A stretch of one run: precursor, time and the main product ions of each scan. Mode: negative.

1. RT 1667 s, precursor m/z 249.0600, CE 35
Dominant, >60%: m/z 135.0130
Trace, <5%: m/z 191.0014 / 204.9998 / 221.1532 / 231.0263

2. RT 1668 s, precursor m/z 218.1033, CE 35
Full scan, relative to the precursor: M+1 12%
Dominant, >60%: m/z 87.8882
Minor, 5-25%: m/z 146.0864
Trace, <5%: m/z 173.9708 / 187.1565 / 188.0749

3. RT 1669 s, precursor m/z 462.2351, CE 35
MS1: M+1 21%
Dominant, >60%: m/z 153.0334
Major, 25-60%: m/z 193.0714
Minor, 5-25%: m/z 250.1376 / 316.2777 / 330.3562 / 343.8083 / 363.9503 / 372.2390 / 377.1167 / 416.1341 / 426.2026 / 444.1259 / 445.1828 / 453.5348
Trace, <5%: m/z 173.9083 / 222.1686 / 382.2047 / 398.2244

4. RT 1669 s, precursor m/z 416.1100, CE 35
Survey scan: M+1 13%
Dominant, >60%: m/z 306.0647
Trace, <5%: m/z 272.2066 / 288.1223 / 398.1691

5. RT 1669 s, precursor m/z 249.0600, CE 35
Dominant, >60%: m/z 134.9205
Minor, 5-25%: m/z 191.0351
Trace, <5%: m/z 176.9468 / 203.0388 / 220.8052 / 231.0474

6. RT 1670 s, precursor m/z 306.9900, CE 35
Dominant, >60%: m/z 271.0323
Minor, 5-25%: m/z 254.0450 / 255.1292 / 272.1220 / 273.2625 / 288.0256 / 289.0691
Trace, <5%: m/z 159.9335 / 177.0797 / 178.9796 / 209.9993 / 242.9701 / 262.9785 / 277.0449

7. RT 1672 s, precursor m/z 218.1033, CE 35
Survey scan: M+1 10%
Dominant, >60%: m/z 87.9733
Minor, 5-25%: m/z 146.0673
Trace, <5%: m/z 70.9302 / 174.1068 / 187.1700

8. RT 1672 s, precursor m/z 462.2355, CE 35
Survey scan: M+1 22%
Dominant, >60%: m/z 152.9848
Major, 25-60%: m/z 418.0492
Minor, 5-25%: m/z 138.9935 / 165.0146 / 194.2199 / 228.2628 / 242.0847 / 243.2149 / 250.2142 / 251.1910 / 264.0569 / 346.9709 / 364.4132 / 378.2779 / 443.9616
Trace, <5%: m/z 132.0515 / 218.2252 / 428.2328

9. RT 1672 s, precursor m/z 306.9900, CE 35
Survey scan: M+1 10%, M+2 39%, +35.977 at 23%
Dominant, >60%: m/z 271.0885
Major, 25-60%: m/z 272.1964
Minor, 5-25%: m/z 179.0703 / 254.0042 / 273.1908 / 288.0696
Trace, <5%: m/z 142.9989 / 159.9227 / 177.1251 / 179.8087 / 230.8369 / 234.9507 / 249.2859 / 255.0786 / 260.8112 / 263.1398 / 269.1439 / 289.0989

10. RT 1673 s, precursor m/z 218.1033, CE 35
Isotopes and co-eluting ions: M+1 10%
Dominant, >60%: m/z 87.8740
Major, 25-60%: m/z 88.9353
Minor, 5-25%: m/z 146.0938 / 147.0768 / 172.9899 / 201.9109
Trace, <5%: m/z 70.9697 / 114.8505 / 175.2007 / 200.9617

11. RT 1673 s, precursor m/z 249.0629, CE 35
Dominant, >60%: m/z 135.0122
Minor, 5-25%: m/z 191.1208
Trace, <5%: m/z 177.0613 / 205.0719 / 230.8277

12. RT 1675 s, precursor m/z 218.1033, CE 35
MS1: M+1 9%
Dominant, >60%: m/z 87.9019 / 88.9406
Minor, 5-25%: m/z 145.9553 / 147.0703 / 172.9084 / 174.9790 / 201.9257
Trace, <5%: m/z 122.8555 / 143.0163 / 204.1577

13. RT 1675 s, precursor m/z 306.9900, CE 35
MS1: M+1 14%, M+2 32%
Dominant, >60%: m/z 271.0637
Major, 25-60%: m/z 272.1074
Minor, 5-25%: m/z 254.1558 / 273.0358 / 288.1263
Trace, <5%: m/z 127.9960 / 142.8688 / 160.0343 / 177.1157 / 179.0439 / 186.0132 / 210.2635 / 236.1511 / 255.0913 / 261.2162 / 269.0599 / 289.0512

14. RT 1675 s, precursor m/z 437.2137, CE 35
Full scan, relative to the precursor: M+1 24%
Dominant, >60%: m/z 218.1714
Trace, <5%: m/z 229.2885 / 238.1944 / 272.1183 / 301.0070 / 307.1972 / 308.1013 / 339.0159 / 347.1711 / 352.9747 / 375.0078 / 391.2461 / 393.3542 / 398.7580 / 404.9325 / 418.9318 / 420.0062 / 420.9908

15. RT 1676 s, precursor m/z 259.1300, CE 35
Dominant, >60%: m/z 241.0994
Minor, 5-25%: m/z 127.9865 / 130.0530
Trace, <5%: m/z 174.9393 / 186.9030 / 215.2428

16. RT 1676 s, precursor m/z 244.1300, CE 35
Dominant, >60%: m/z 227.1281
Major, 25-60%: m/z 130.0764
Minor, 5-25%: m/z 112.9008 / 210.1190 / 226.0181
Trace, <5%: m/z 156.0093 / 173.0647 / 181.0411 / 212.0101 / 216.1065

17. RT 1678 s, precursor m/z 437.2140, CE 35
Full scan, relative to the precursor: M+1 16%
Dominant, >60%: m/z 218.0661
Trace, <5%: m/z 153.1100 / 174.1453 / 211.8288 / 272.2230 / 309.0606 / 322.2372 / 328.3821 / 339.0652 / 347.0931 / 348.1926 / 357.9711 / 364.7642 / 379.0636 / 391.4125 / 393.3340 / 394.3271 / 419.1057

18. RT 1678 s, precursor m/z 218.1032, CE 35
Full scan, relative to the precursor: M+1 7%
Dominant, >60%: m/z 87.9002 / 88.9812
Minor, 5-25%: m/z 146.1878 / 147.0661 / 172.9951 / 201.0145 / 201.9411
Trace, <5%: m/z 113.0395 / 175.0909

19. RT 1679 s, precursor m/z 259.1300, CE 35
Dominant, >60%: m/z 241.1895
Minor, 5-25%: m/z 127.9515 / 130.0486
Trace, <5%: m/z 186.9463 / 215.1405 / 244.9733

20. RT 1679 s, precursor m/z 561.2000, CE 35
Dominant, >60%: m/z 407.1531 / 493.3335 / 543.5355
Major, 25-60%: m/z 443.6749 / 525.2703 / 539.4959 / 542.4726
Minor, 5-25%: m/z 217.9646 / 273.0970 / 398.1710 / 411.2363 / 445.2827 / 487.8904 / 499.4131 / 500.8320 / 513.3805 / 526.5563 / 531.3799

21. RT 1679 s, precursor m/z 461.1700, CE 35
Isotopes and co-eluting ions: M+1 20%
Dominant, >60%: m/z 242.0239
Minor, 5-25%: m/z 205.0463 / 315.0958 / 443.1487
Trace, <5%: m/z 135.0753 / 163.0115 / 218.1795 / 219.2066 / 316.2534 / 331.2109 / 365.1494 / 371.1042 / 377.1192 / 389.4569 / 394.1037 / 414.8452 / 418.0016 / 442.3526

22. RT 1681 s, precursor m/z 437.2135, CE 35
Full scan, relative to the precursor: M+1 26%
Dominant, >60%: m/z 218.1437
Trace, <5%: m/z 222.0565 / 225.0750 / 242.0991 / 284.0608 / 307.0366 / 309.3391 / 341.0795 / 346.2054 / 374.4627 / 391.0040 / 405.1332 / 420.3064

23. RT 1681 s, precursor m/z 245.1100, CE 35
Dominant, >60%: m/z 227.1528
Minor, 5-25%: m/z 130.0509 / 228.1797
Trace, <5%: m/z 113.9993 / 131.0801 / 200.8990

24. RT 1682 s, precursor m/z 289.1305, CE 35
Dominant, >60%: m/z 167.9774 / 222.0441
Minor, 5-25%: m/z 245.1920
Trace, <5%: m/z 96.9682 / 125.0819 / 151.1506 / 178.1478 / 228.0392 / 243.2337 / 253.2932 / 255.2358 / 259.1008 / 262.1118 / 271.1566

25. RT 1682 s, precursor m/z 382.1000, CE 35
Dominant, >60%: m/z 206.0467
Minor, 5-25%: m/z 133.9491 / 250.1006 / 266.1069 / 346.0659 / 363.9129
Trace, <5%: m/z 114.9763 / 155.9034 / 188.1508 / 208.9420 / 214.2679 / 232.0094 / 251.0807 / 272.1976 / 304.3789 / 321.8267 / 338.1262 / 365.0462

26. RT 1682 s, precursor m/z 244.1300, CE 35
Dominant, >60%: m/z 130.0248 / 227.1491
Major, 25-60%: m/z 112.8921
Minor, 5-25%: m/z 200.0440 / 210.1572
Trace, <5%: m/z 156.1827 / 172.1336 / 202.7699 / 212.1168 / 216.0640 / 226.1302

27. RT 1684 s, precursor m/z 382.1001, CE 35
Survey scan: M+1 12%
Dominant, >60%: m/z 206.0924
Major, 25-60%: m/z 250.0845
Minor, 5-25%: m/z 133.9106 / 231.9383 / 266.1843 / 346.1497
Trace, <5%: m/z 114.9159 / 123.9889 / 177.1765 / 225.0264 / 292.2865 / 337.1352 / 338.1128 / 344.1457 / 361.9953 / 364.2025

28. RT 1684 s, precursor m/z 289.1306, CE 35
Dominant, >60%: m/z 168.0709 / 222.1215
Minor, 5-25%: m/z 245.2154
Trace, <5%: m/z 96.8577 / 150.9817 / 177.0977 / 178.1091 / 227.1486 / 243.1057 / 253.9877 / 258.9446 / 271.2480

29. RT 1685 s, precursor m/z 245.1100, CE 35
Dominant, >60%: m/z 227.1499
Minor, 5-25%: m/z 130.0487 / 228.1397
Trace, <5%: m/z 199.0701 / 201.0231

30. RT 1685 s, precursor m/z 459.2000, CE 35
Dominant, >60%: m/z 218.2207
Minor, 5-25%: m/z 240.2516 / 339.2814 / 441.0900
Trace, <5%: m/z 202.8814 / 239.0558 / 328.3073 / 337.0432 / 351.3312 / 355.3596 / 356.0253 / 362.1118 / 370.3677 / 371.0601 / 399.0888 / 414.9335 / 423.3446 / 440.1216

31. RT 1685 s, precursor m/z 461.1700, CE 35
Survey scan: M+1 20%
Dominant, >60%: m/z 242.0956
Minor, 5-25%: m/z 315.1943 / 414.9980 / 443.2017
Trace, <5%: m/z 144.9938 / 152.8816 / 205.0515 / 218.1139 / 220.2611 / 235.0358 / 240.2399 / 260.0708 / 306.2083 / 309.2127 / 388.1560 / 426.2347 / 430.9718 / 442.5038

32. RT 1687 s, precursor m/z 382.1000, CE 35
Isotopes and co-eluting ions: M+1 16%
Dominant, >60%: m/z 206.1360
Major, 25-60%: m/z 250.0974
Minor, 5-25%: m/z 114.9481 / 133.9995 / 266.1895
Trace, <5%: m/z 161.9955 / 187.9612 / 232.0956 / 251.2956 / 292.0981 / 336.2043 / 346.2470 / 364.1141

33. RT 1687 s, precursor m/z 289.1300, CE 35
Dominant, >60%: m/z 168.1272 / 222.1707
Minor, 5-25%: m/z 151.0619 / 245.2375
Trace, <5%: m/z 154.1315 / 178.1207 / 186.1920 / 200.9433 / 217.0426 / 220.0433 / 221.1595 / 241.3017 / 243.1562 / 255.1073 / 257.1097 / 259.1360 / 269.2199

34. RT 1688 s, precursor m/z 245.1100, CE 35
Dominant, >60%: m/z 227.0689
Minor, 5-25%: m/z 130.0966
Trace, <5%: m/z 208.8573 / 211.1467 / 228.1638

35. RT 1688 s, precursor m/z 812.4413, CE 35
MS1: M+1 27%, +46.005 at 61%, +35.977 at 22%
Dominant, >60%: m/z 600.5504 / 770.5008
Major, 25-60%: m/z 252.2960 / 347.6595 / 503.3774 / 559.1412 / 768.7355 / 794.3255 / 795.4976
Minor, 5-25%: m/z 380.0410 / 418.4056 / 513.4448 / 593.0856 / 601.5060 / 651.8786 / 726.6639 / 750.6177 / 797.1677

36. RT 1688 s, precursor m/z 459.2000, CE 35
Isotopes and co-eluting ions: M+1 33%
Dominant, >60%: m/z 218.1633
Major, 25-60%: m/z 329.0351
Minor, 5-25%: m/z 240.2169 / 249.9904 / 285.2593 / 289.1011 / 413.3719 / 414.4310 / 415.3366 / 423.1768 / 441.3698
Trace, <5%: m/z 312.9674 / 330.9218 / 344.3552 / 355.3236 / 383.0182 / 429.1713 / 442.1101

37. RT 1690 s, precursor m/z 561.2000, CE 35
Dominant, >60%: m/z 218.0978 / 543.2178
Major, 25-60%: m/z 439.0875
Minor, 5-25%: m/z 295.1661 / 401.3037 / 403.1966 / 442.1572 / 447.4426 / 463.4197 / 471.4525 / 493.4169 / 499.1579 / 505.2558 / 526.4416 / 544.3467
Trace, <5%: m/z 237.0894 / 489.3571 / 498.2859

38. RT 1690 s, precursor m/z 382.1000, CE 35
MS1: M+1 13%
Dominant, >60%: m/z 206.1273 / 207.1274
Major, 25-60%: m/z 250.1313 / 267.0300 / 344.8847
Minor, 5-25%: m/z 114.8415 / 133.9737 / 135.1701 / 232.0904 / 233.1222 / 247.0764 / 251.1181 / 336.8206 / 346.7471 / 365.0828
Trace, <5%: m/z 225.8625 / 266.0734 / 283.2520

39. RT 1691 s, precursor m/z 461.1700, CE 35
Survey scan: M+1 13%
Dominant, >60%: m/z 242.1035
Minor, 5-25%: m/z 233.1575 / 315.1113 / 443.2742
Trace, <5%: m/z 134.9846 / 220.1028 / 260.0686 / 279.0126 / 307.0704 / 318.9039 / 329.1191 / 353.2586 / 361.1962 / 370.9457 / 372.3216 / 415.1021 / 416.0027 / 417.4439

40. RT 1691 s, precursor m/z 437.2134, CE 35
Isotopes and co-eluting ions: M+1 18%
Dominant, >60%: m/z 219.1867
Major, 25-60%: m/z 291.2716 / 348.1788
Minor, 5-25%: m/z 210.0752 / 255.9965 / 308.2709 / 328.2608 / 344.0581 / 371.7540 / 392.0728 / 394.2875 / 394.9582 / 407.0735 / 418.0830 / 420.1975 / 423.3399 / 427.8132
Trace, <5%: m/z 338.2518

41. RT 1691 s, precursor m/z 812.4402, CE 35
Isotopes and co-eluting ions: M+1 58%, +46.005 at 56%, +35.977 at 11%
Dominant, >60%: m/z 600.3498 / 768.6414 / 770.4789 / 795.4790
Major, 25-60%: m/z 503.1909 / 515.5178 / 558.6211 / 583.4396 / 751.1953
Minor, 5-25%: m/z 292.1835 / 307.3421 / 343.6829 / 347.3135 / 679.3661 / 727.8845 / 758.1071 / 794.5179 / 796.4828

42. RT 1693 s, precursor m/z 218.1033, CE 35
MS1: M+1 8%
Dominant, >60%: m/z 87.8887
Minor, 5-25%: m/z 145.9983

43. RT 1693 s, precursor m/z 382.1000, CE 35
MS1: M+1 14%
Dominant, >60%: m/z 206.0338 / 207.0120 / 250.0666
Major, 25-60%: m/z 133.9904 / 251.1339 / 266.9712
Minor, 5-25%: m/z 114.9320 / 135.0515 / 232.0273 / 233.1640 / 266.0803 / 268.2396 / 344.9850 / 347.1160 / 364.4086 / 366.4188
Trace, <5%: m/z 311.2326 / 339.0917

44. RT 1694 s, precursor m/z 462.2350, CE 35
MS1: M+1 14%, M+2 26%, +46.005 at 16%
Dominant, >60%: m/z 153.0081
Major, 25-60%: m/z 242.2756 / 444.1193
Minor, 5-25%: m/z 151.0832 / 232.1044 / 243.0624 / 250.1731 / 252.0719 / 264.0228 / 313.9491 / 372.2612 / 374.0312 / 388.0958 / 417.8297 / 426.0867 / 432.1649
Trace, <5%: m/z 306.0648 / 315.3355

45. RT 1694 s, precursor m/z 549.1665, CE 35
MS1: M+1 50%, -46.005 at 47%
Dominant, >60%: m/z 503.0646
Major, 25-60%: m/z 488.5378 / 530.4945
Minor, 5-25%: m/z 340.9462 / 419.0632 / 421.1761 / 425.2050 / 459.1384 / 472.9615 / 481.2142 / 485.1229 / 505.0967 / 517.1949 / 518.5719 / 520.8727 / 531.1928
Trace, <5%: m/z 278.0394 / 459.9291

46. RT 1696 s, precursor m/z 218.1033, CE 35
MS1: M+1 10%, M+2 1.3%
Dominant, >60%: m/z 87.8822
Minor, 5-25%: m/z 146.0468

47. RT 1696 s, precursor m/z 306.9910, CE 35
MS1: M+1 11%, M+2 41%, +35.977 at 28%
Dominant, >60%: m/z 270.9955
Minor, 5-25%: m/z 254.0950 / 272.0404 / 288.1241
Trace, <5%: m/z 132.9422 / 177.9517 / 179.0476 / 205.0783 / 216.8821 / 261.0224 / 269.0800 / 273.0424 / 288.9992 / 290.3160

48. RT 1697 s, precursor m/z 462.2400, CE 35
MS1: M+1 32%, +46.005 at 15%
Dominant, >60%: m/z 153.0805 / 193.1571 / 416.0777
Major, 25-60%: m/z 218.0278 / 242.1446 / 243.2221 / 250.1964 / 370.2501
Minor, 5-25%: m/z 222.2620 / 239.0988 / 263.9629 / 322.3210 / 323.2224 / 346.3744 / 388.1833 / 417.7991 / 426.2495 / 444.8580

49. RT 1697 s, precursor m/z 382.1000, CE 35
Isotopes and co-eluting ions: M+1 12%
Dominant, >60%: m/z 206.0589
Major, 25-60%: m/z 207.1132 / 250.0927
Minor, 5-25%: m/z 134.0244 / 134.9637 / 233.2237 / 251.1675 / 266.2723 / 267.0481 / 271.1653 / 344.8557 / 365.1961
Trace, <5%: m/z 115.9758 / 162.1178 / 210.1488 / 232.1882 / 347.0772 / 364.2245

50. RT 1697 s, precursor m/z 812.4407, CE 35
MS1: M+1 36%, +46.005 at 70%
Dominant, >60%: m/z 768.5095 / 770.5230 / 795.4587
Major, 25-60%: m/z 600.4785
Minor, 5-25%: m/z 347.3126 / 418.2125 / 442.3260 / 486.3412 / 503.5450 / 515.4005 / 559.2849 / 581.2522 / 655.4283 / 656.5448 / 699.8952 / 728.0192 / 775.9026 / 794.3097

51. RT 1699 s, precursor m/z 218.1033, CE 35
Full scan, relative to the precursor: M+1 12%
Dominant, >60%: m/z 87.9718
Minor, 5-25%: m/z 145.9569
Trace, <5%: m/z 187.1258

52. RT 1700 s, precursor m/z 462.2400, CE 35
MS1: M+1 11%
Dominant, >60%: m/z 152.9864
Major, 25-60%: m/z 250.1230
Minor, 5-25%: m/z 158.9791 / 165.1835 / 242.1857 / 243.0743 / 246.0907 / 265.0746 / 315.0612 / 325.0838 / 378.1119 / 416.4506 / 418.2995 / 419.1928 / 431.9499 / 444.0345
Trace, <5%: m/z 139.0162 / 254.1444

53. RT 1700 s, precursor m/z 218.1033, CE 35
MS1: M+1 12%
Dominant, >60%: m/z 87.8873
Major, 25-60%: m/z 88.8623 / 173.0083 / 201.9300
Minor, 5-25%: m/z 146.1608 / 147.0233 / 175.0138 / 189.0927 / 201.0076
Trace, <5%: m/z 99.1000 / 127.1486 / 150.8381 / 185.0988 / 189.9087 / 190.9641 / 202.8507

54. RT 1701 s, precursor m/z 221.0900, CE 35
Dominant, >60%: m/z 84.8834 / 204.0136
Major, 25-60%: m/z 160.0890 / 203.2182
Minor, 5-25%: m/z 111.0948 / 128.9359 / 177.0547 / 184.8414 / 189.8772 / 206.0844
Trace, <5%: m/z 82.9456 / 91.0988 / 98.9917 / 100.9936 / 131.0004 / 173.0147 / 193.9465 / 201.1353

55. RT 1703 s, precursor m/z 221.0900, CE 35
Dominant, >60%: m/z 73.9103 / 84.8784 / 204.0362
Major, 25-60%: m/z 160.0794 / 176.9702 / 202.9699
Minor, 5-25%: m/z 101.1209 / 130.9119 / 183.0306 / 185.9090 / 193.0264
Trace, <5%: m/z 128.9660 / 140.9003 / 155.0746 / 174.9350 / 206.0503 / 206.9390

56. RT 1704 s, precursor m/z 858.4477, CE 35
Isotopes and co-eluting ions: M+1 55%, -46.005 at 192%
Dominant, >60%: m/z 839.3889 / 840.5125
Minor, 5-25%: m/z 638.1373 / 645.8114 / 698.2682 / 709.2271 / 795.8517 / 800.9179 / 814.1805 / 821.7590 / 822.6689
Trace, <5%: m/z 731.9622 / 783.8479 / 791.9051 / 841.8483

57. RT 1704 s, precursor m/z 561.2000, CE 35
Dominant, >60%: m/z 542.5452 / 544.0719
Major, 25-60%: m/z 444.3516 / 477.2357 / 499.5250 / 517.2485 / 526.3685 / 538.9285 / 543.2483
Minor, 5-25%: m/z 318.2071 / 368.0300 / 463.4674 / 497.1210 / 515.2279 / 516.0641 / 525.2021 / 532.0861

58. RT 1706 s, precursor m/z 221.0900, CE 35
Dominant, >60%: m/z 73.9201 / 204.0122
Major, 25-60%: m/z 159.9729 / 176.9367 / 184.8913 / 202.9867
Minor, 5-25%: m/z 82.8841 / 131.0861 / 161.0894 / 185.8819
Trace, <5%: m/z 100.8514 / 111.0504 / 113.0536 / 140.9704 / 191.0753 / 205.8319

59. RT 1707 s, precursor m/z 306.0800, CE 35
Dominant, >60%: m/z 254.1541 / 272.1674
Major, 25-60%: m/z 288.0648
Minor, 5-25%: m/z 127.9729 / 159.9712 / 177.0488 / 179.1411 / 277.9371
Trace, <5%: m/z 143.1477 / 146.1632 / 182.9543 / 192.0484 / 213.0359 / 221.9385 / 260.0946 / 261.1915 / 261.9029 / 267.8661

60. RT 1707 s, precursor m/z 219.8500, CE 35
Dominant, >60%: m/z 87.8668 / 88.9515 / 173.0260
Major, 25-60%: m/z 173.9755 / 175.1772 / 192.1341
Minor, 5-25%: m/z 89.9627 / 94.9236 / 144.0921 / 144.9440 / 146.0590 / 146.8510 / 178.0484 / 179.8674 / 182.0540 / 185.9158 / 189.1846 / 202.9900

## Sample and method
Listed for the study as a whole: food metagenome, blank sample
MS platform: LTQ-FT (Thermo Fisher Scientific)
This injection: food: Pork sausage Vienna; organism: food metagenome
Title: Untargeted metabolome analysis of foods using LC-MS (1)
